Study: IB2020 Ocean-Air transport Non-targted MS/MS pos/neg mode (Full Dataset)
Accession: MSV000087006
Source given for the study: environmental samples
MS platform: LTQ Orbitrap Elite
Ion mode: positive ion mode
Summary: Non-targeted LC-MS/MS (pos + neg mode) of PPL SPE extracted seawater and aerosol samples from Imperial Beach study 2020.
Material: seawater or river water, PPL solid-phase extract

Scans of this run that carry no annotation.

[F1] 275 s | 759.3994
701.3900/4%
702.3933/1%
759.3950/100%

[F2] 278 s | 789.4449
789.2610/1%
789.4412/100%
789.5648/4%
789.6221/4%
789.7026/1%
789.7784/1%

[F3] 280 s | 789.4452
87.9375/1%
789.4407/100%

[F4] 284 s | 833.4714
833.4680/100%
833.6015/4%
833.6652/3%
833.7498/2%

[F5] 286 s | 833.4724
833.4680/100%
833.6025/3%
833.6635/3%
833.7502/2%

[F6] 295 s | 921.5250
921.5187/100%
921.6725/5%
921.7480/4%
921.8470/1%
921.9413/1%

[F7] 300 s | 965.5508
965.5453/100%
965.7111/5%
965.7914/4%
965.8975/2%

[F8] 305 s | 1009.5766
1009.3098/1%
1009.5715/100%
1009.7493/4%
1009.8322/4%
1009.9444/2%

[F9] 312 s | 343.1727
271.1505/18%
343.1711/100%

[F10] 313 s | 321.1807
108.0806/8%
124.1111/17%
126.0908/29%
150.0907/33%
168.1013/100%
178.0856/34%
196.0962/34%
206.1172/6%
233.1642/16%
235.1075/6%
261.1585/44%
275.1745/36%
285.1587/22%
293.1849/9%
303.1357/6%
303.1686/47%
304.1929/12%
321.1815/99%

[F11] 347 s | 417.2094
273.1662/2%
345.1871/72%
346.1905/19%
417.2052/100%

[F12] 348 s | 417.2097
273.1674/3%
345.1873/100%
375.1982/2%
